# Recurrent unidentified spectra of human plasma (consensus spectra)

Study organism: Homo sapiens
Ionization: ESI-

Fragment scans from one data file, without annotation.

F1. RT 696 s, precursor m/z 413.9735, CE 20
194.0453 / 5
195.0490 / 4
196.0503 / 3
216.0274 / 5
217.0308 / 2
218.0321 / 2
219.8449 / 4
277.9978 / 100
278.9143 / 9
279.0011 / 10
345.9852 / 42
346.9886 / 4

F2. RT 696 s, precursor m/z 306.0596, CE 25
102.9562 / 9
146.9606 / 2
150.0555 / 28
174.9556 / 6
175.9589 / 5
194.0453 / 100
195.0488 / 8
198.0168 / 5
216.0272 / 73
217.0307 / 5
238.0099 / 2
247.9646 / 4
289.0136 / 2

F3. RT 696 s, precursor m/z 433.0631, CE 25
150.0553 / 3
194.0452 / 26
216.0272 / 100
217.0308 / 8
322.0240 / 4
433.0626 / 4

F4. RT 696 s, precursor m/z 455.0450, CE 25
150.0553 / 2
171.1017 / 3
216.0270 / 100
217.0306 / 8
238.0092 / 6
318.9072 / 2
411.0545 / 6
437.0333 / 2
455.0442 / 54

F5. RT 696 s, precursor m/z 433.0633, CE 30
150.0555 / 6
194.0453 / 21
198.0166 / 6
216.0272 / 100
217.0308 / 8
322.0240 / 3

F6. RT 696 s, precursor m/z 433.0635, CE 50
93.0341 / 22
118.0293 / 9
121.0290 / 25
146.9610 / 4
148.0400 / 4
149.0478 / 51
150.0559 / 44
151.0591 / 3
158.0220 / 4
170.0220 / 5
172.0376 / 42
173.0409 / 3
190.0480 / 11
194.0454 / 7
198.0169 / 80
199.0204 / 6
206.0133 / 5
216.0274 / 100
217.0308 / 8
234.0256 / 6
238.0099 / 7
250.0030 / 5

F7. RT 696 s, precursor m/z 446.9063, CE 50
89.0245 / 5
100.9545 / 2
112.9856 / 3
118.9660 / 4
129.0557 / 3
136.9099 / 3
136.9321 / 3
143.9515 / 4
144.9592 / 3
146.9615 / 84
148.9568 / 5
162.9478 / 3
171.9465 / 3
172.9767 / 2
174.9563 / 100
175.9591 / 2
282.8749 / 4

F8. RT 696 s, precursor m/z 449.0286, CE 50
150.0557 / 10
176.0027 / 4
198.0171 / 3
206.0132 / 28
215.0136 / 8
216.0274 / 7
233.0243 / 10
247.9650 / 3
250.0032 / 100
251.0068 / 8
281.0369 / 11
282.0432 / 5
284.0604 / 5
300.0553 / 8
310.0396 / 10
322.0374 / 17
325.0508 / 3
328.0499 / 4
334.0375 / 3
347.0327 / 3
361.0480 / 13
366.0272 / 4

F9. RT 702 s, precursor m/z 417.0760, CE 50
85.0293 / 3
86.9384 / 2
91.9121 / 3
112.9853 / 2
113.9105 / 3
116.9285 / 3
118.8992 / 4
129.0556 / 100
130.0590 / 5
131.9211 / 3
142.9434 / 2
144.9593 / 4
146.9607 / 2
152.9175 / 25
169.0481 / 5
187.0062 / 3
192.9097 / 2

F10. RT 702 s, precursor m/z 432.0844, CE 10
174.9554 / 6
193.0347 / 6
233.9459 / 2
242.9424 / 4
296.8860 / 2
319.9136 / 3
343.8752 / 3
363.9048 / 3
364.0961 / 9
386.0781 / 100
387.0811 / 13
432.0836 / 54

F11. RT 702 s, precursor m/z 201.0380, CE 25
89.0242 / 100
90.0276 / 2
172.8856 / 2

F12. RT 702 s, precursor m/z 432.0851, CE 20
145.9307 / 2
174.9561 / 12
192.0781 / 4
193.0354 / 4
249.0339 / 5
275.8887 / 2
286.1197 / 18
287.1228 / 2
302.9345 / 4
308.1015 / 7
312.0599 / 3
320.9452 / 4
330.1091 / 4
343.0729 / 2
364.0967 / 10
386.0788 / 100
386.9915 / 3
387.0819 / 14

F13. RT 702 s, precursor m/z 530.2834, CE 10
530.2823 / 100

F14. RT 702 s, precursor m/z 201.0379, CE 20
89.0241 / 100
90.0275 / 3
201.0377 / 3

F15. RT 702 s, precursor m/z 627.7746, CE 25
127.0508 / 2
128.0350 / 67
164.0712 / 8
231.1246 / 6
232.1086 / 3
239.0667 / 3
275.1034 / 61
276.1069 / 8
293.1145 / 3
362.1938 / 6
380.2047 / 100
381.2083 / 14
386.1349 / 4
404.1458 / 6
618.7675 / 7
619.2713 / 4
627.7732 / 11

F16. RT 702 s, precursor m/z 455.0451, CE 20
171.1018 / 1
174.9552 / 1
194.0451 / 1
216.0271 / 35
217.0306 / 3
238.0092 / 3
247.9645 / 1
249.9651 / 2
251.9605 / 1
273.9853 / 1
275.9829 / 1
318.9067 / 3
318.9276 / 1
344.0053 / 1
386.8742 / 1
387.0968 / 1
387.9959 / 1
396.1786 / 4
411.0541 / 3
437.0338 / 1
455.0442 / 100

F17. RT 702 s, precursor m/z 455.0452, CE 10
216.0276 / 1
238.0095 / 1
318.9067 / 1
386.8948 / 1
387.9360 / 1
387.9960 / 1
396.1784 / 2
435.0386 / 1
455.0442 / 100

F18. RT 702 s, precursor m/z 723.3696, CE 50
93.0471 / 14
127.0525 / 15
128.0362 / 9
130.0886 / 100
136.0529 / 24
149.0842 / 10
153.0791 / 10
167.0469 / 8
181.0990 / 9
184.0739 / 8
199.1823 / 11
210.1008 / 51
237.1001 / 20
243.1718 / 13
250.1684 / 10
255.1108 / 25
269.1626 / 8
327.2408 / 9
371.2307 / 9
437.2636 / 16
479.2851 / 16
539.2837 / 9

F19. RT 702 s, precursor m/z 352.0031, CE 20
102.9479 / 2
146.9380 / 6
174.8779 / 2
190.9278 / 2
216.0272 / 100
216.9432 / 2
216.9663 / 2
217.0308 / 8
218.8680 / 6
238.0097 / 2
247.9647 / 4
258.0155 / 10
283.9421 / 2
284.0149 / 61
285.0177 / 5
296.0011 / 7
307.9522 / 3
333.9309 / 5
333.9545 / 2

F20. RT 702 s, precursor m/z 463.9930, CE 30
174.9552 / 5
181.9909 / 7
216.0272 / 26
217.0301 / 3
220.9772 / 3
246.9567 / 26
246.9800 / 4
247.9647 / 100
248.9705 / 8
259.0132 / 5
267.9685 / 3
284.0154 / 6
328.0413 / 7
351.9413 / 3
353.0224 / 30
354.0254 / 5
375.0045 / 11
376.0121 / 38
377.0152 / 7
420.0023 / 12
421.0055 / 3
439.0127 / 3

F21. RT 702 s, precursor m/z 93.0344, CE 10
91.9119 / 1
92.0255 / 1
92.9279 / 2
93.0343 / 100

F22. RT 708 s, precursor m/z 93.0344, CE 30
65.0394 / 5
93.0343 / 100

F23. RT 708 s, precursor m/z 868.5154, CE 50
81.0358 / 12
83.0515 / 92
85.0418 / 8
126.0571 / 10
143.1202 / 22
151.0888 / 11
168.1154 / 8
169.0993 / 32
170.0833 / 9
187.1098 / 100
188.1132 / 6
212.1412 / 5
213.0892 / 13
229.1680 / 20
230.1516 / 7
253.1567 / 6
255.1477 / 9
297.1466 / 23
339.2047 / 27
357.2151 / 61
358.2180 / 5
527.3204 / 9

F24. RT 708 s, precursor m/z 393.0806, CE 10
188.9481 / 1
189.0103 / 1
217.0479 / 1
241.0688 / 4
281.1002 / 2
324.8826 / 1
324.9235 / 1
324.9440 / 1
324.9862 / 1
325.0211 / 1
325.9935 / 1
346.9599 / 1
348.8256 / 1
364.9706 / 1
393.0798 / 100

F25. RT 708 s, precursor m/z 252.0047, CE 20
116.9282 / 3
126.9044 / 2
138.9292 / 5
150.0557 / 16
177.9605 / 9
180.9599 / 8
194.0456 / 100
195.0491 / 8
216.0276 / 37
217.0315 / 3
235.9771 / 10

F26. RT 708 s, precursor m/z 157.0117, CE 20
89.0241 / 100

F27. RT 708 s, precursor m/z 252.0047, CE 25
89.0238 / 3
93.0343 / 4
100.0036 / 2
126.9048 / 4
138.9291 / 8
150.0558 / 58
151.0591 / 4
176.9622 / 3
177.9603 / 16
180.9599 / 12
194.0456 / 100
195.0491 / 10
198.0169 / 4
216.0275 / 37
217.0313 / 3
235.9771 / 6

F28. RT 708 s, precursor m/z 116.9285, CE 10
71.0502 / 3
74.0244 / 1
99.9254 / 1
116.9284 / 100

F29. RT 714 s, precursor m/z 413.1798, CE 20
129.0559 / 7
199.1339 / 4
261.1343 / 100
262.1378 / 11
281.1008 / 2
283.1157 / 2
345.0861 / 2
413.1795 / 3

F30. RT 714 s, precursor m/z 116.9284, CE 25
71.0501 / 2
99.9256 / 37
116.9283 / 100

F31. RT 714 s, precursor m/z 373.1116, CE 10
261.1339 / 75
262.1371 / 7
283.1158 / 48
284.1192 / 6
304.9135 / 49
326.9883 / 6
355.1431 / 11
373.1112 / 100

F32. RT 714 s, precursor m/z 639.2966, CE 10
639.2954 / 100

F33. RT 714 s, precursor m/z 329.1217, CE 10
192.9281 / 3
238.9118 / 10
261.0179 / 5
261.1339 / 100
262.1370 / 11
283.1158 / 11
329.1219 / 14

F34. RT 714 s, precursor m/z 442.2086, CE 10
231.9668 / 1
238.9306 / 1
306.9186 / 2
373.8985 / 1
374.9058 / 1
442.2077 / 100

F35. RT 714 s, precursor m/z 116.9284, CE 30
71.0501 / 7
99.9256 / 100
116.9282 / 97

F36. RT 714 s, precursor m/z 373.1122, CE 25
129.0560 / 32
146.9616 / 3
169.0485 / 46
174.9563 / 26
199.1340 / 14
237.1111 / 4
238.9121 / 3
261.1023 / 10
261.1344 / 100
262.1381 / 10
283.1167 / 18
290.9021 / 3
304.9144 / 5
315.0759 / 3
318.8976 / 10
355.1450 / 5

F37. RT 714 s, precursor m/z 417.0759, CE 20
112.9852 / 4
129.0555 / 51
130.0585 / 2
169.0478 / 5
171.0433 / 2
197.0428 / 58
198.0460 / 4
265.0302 / 5
281.1004 / 100
282.1038 / 11
302.9345 / 4
320.9449 / 4
329.0346 / 4
348.9398 / 3
363.0402 / 3

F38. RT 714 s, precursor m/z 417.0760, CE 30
112.9852 / 3
129.0554 / 100
130.0588 / 5
152.9171 / 3
169.0479 / 9
171.0434 / 4
197.0428 / 13
264.9690 / 3
281.1004 / 22
282.1036 / 2
302.9347 / 4
320.9449 / 3
329.0346 / 2

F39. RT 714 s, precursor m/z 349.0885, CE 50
89.0244 / 4
91.9121 / 4
118.8991 / 4
129.0557 / 100
130.0590 / 5
144.9815 / 3
146.9609 / 5
169.0482 / 5
170.9610 / 6
172.9766 / 6
175.0352 / 2
184.8761 / 3
192.9340 / 3
219.8453 / 9
220.9290 / 6
248.9235 / 2
262.9394 / 3

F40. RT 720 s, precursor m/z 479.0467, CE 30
116.9283 / 3
129.0559 / 16
146.9384 / 3
146.9613 / 35
174.9560 / 8
187.0056 / 4
213.0080 / 10
218.9515 / 6
228.9798 / 2
233.0140 / 5
255.0915 / 25
259.0136 / 100
260.0169 / 7
271.0865 / 10
274.9853 / 2
281.0873 / 8
289.0967 / 13
343.0709 / 92
344.0743 / 11

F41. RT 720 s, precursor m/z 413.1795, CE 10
261.1342 / 82
262.1376 / 9
345.0751 / 2
413.1787 / 100

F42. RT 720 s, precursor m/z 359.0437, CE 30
101.9409 / 3
129.0558 / 20
184.9906 / 27
187.0063 / 100
188.0089 / 5
241.0533 / 5
243.0688 / 11

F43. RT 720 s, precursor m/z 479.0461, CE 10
174.9549 / 5
259.0128 / 50
260.0161 / 3
327.0002 / 27
327.0920 / 2
342.9718 / 3
343.0704 / 38
344.0736 / 4
410.9578 / 2
411.0576 / 100
412.0612 / 14
479.0449 / 34

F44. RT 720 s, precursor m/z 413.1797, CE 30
129.0560 / 87
130.0591 / 2
131.0714 / 3
169.0482 / 4
171.1389 / 5
199.1341 / 33
200.1374 / 3
255.0914 / 9
261.1344 / 100
262.1376 / 12
281.1012 / 3
283.0863 / 3

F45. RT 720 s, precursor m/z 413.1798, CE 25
129.0560 / 28
199.1342 / 12
255.0914 / 3
261.1345 / 100
262.1380 / 12
281.1003 / 2

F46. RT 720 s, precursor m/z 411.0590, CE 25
129.0557 / 10
146.9384 / 2
146.9612 / 27
187.0061 / 5
213.0081 / 9
233.0341 / 2
255.0914 / 43
256.0946 / 4
259.0135 / 58
260.0168 / 3
271.0862 / 15
281.0873 / 4
289.0968 / 28
290.0999 / 2
297.0653 / 2
317.0714 / 2
343.0708 / 100
344.0743 / 12

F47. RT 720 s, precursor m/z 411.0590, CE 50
84.9607 / 3
102.9488 / 6
118.9663 / 21
129.0557 / 44
130.9661 / 6
146.9611 / 100
158.9609 / 4
169.0355 / 5
185.0132 / 53
186.0163 / 2
187.0068 / 7
187.0288 / 19
203.0236 / 9
205.0393 / 10
211.1188 / 2
213.0080 / 81
214.0116 / 4
215.0237 / 24
231.0186 / 12
233.0342 / 20
241.0757 / 5
255.0910 / 3

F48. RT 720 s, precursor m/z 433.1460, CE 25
129.0558 / 71
130.0590 / 3
152.9957 / 3
169.0482 / 12
281.1006 / 100
282.1041 / 11
386.9919 / 3

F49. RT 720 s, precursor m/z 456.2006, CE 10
320.8847 / 4
388.1006 / 3
388.9709 / 10
396.1789 / 100
397.1818 / 13
410.1943 / 4
456.1996 / 71

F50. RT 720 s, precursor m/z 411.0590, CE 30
129.0557 / 41
146.9384 / 6
146.9611 / 99
185.0129 / 5
187.0062 / 15
213.0080 / 45
215.0237 / 24
231.0184 / 6
233.0342 / 19
255.0914 / 100
256.0947 / 9
259.0135 / 69
260.0169 / 4
271.0863 / 67
272.0897 / 6
281.0875 / 7
289.0968 / 80
290.1002 / 7
297.0654 / 13
315.0758 / 5
343.0708 / 77
344.0741 / 9

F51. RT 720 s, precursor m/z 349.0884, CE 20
129.0557 / 75
130.0589 / 3
169.0481 / 9
197.0430 / 21
218.9515 / 14
219.0252 / 5
219.8453 / 11
220.9671 / 6
261.1086 / 2
277.0297 / 3
281.1004 / 100
282.1039 / 10
302.9346 / 4
320.9449 / 5
349.0884 / 4

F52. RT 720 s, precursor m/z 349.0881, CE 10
129.0553 / 3
197.0427 / 16
218.9512 / 4
219.8449 / 4
281.1001 / 100
282.1035 / 11
320.9446 / 3
349.0878 / 12

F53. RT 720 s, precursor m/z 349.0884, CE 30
118.8992 / 2
129.0558 / 100
130.0591 / 5
169.0482 / 11
197.0430 / 2
218.9515 / 4
219.8453 / 5
220.9672 / 3
281.1005 / 6

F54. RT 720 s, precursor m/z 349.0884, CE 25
129.0557 / 100
130.0591 / 5
169.0482 / 12
197.0430 / 8
218.9515 / 9
219.0253 / 3
219.8453 / 7
220.9672 / 5
281.1005 / 31
282.1040 / 3

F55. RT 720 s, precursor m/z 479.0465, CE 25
116.9282 / 3
129.0556 / 6
146.9610 / 12
174.9559 / 7
190.9280 / 3
213.0077 / 3
218.9512 / 2
255.0914 / 9
259.0134 / 95
260.0168 / 7
271.0858 / 2
274.9853 / 4
281.0869 / 3
289.0965 / 4
327.0005 / 3
327.0928 / 3
343.0708 / 100
344.0742 / 12
349.0143 / 2
411.0578 / 3
411.1500 / 3

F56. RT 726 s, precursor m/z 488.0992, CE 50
100.9330 / 4
101.9408 / 7
102.9486 / 4
116.9284 / 5
128.9279 / 2
129.0555 / 20
142.9434 / 10
146.9610 / 3
183.9827 / 5
184.9905 / 35
186.9333 / 5
187.0061 / 100
188.0092 / 5
199.0061 / 3
200.9855 / 2
241.0527 / 4
243.0686 / 5

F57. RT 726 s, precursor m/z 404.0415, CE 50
58.9589 / 4
84.9381 / 2
86.9385 / 4
100.9330 / 15
101.9408 / 10
102.9487 / 22
116.9283 / 2
128.9279 / 8
129.0555 / 16
138.9292 / 2
142.9434 / 12
143.0162 / 4
144.9591 / 2
146.9610 / 8
159.0112 / 8
177.0217 / 3
183.9827 / 3
184.9905 / 14
187.0061 / 100
188.0093 / 5
199.0061 / 2

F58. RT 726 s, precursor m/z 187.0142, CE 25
58.9587 / 2
74.9618 / 13
85.0658 / 2
100.9330 / 7
102.9486 / 9
107.0500 / 3
115.0207 / 2
125.0969 / 2
129.0554 / 100
130.0588 / 4
132.9590 / 3
142.9435 / 22
143.9513 / 2
159.0109 / 2
185.0128 / 3

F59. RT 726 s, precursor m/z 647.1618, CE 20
255.0915 / 3
281.1004 / 4
339.1490 / 2
343.0708 / 100
344.0741 / 7
427.1281 / 91
428.1314 / 9
495.1152 / 11
579.1737 / 4

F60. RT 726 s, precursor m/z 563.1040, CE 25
129.0556 / 4
146.9609 / 3
255.0915 / 8
259.0136 / 26
274.9854 / 2
281.1007 / 2
289.0966 / 3
317.0714 / 2
339.1487 / 3
343.0709 / 100
344.0743 / 10
411.0582 / 4
411.1502 / 2
427.1282 / 28
428.1316 / 4
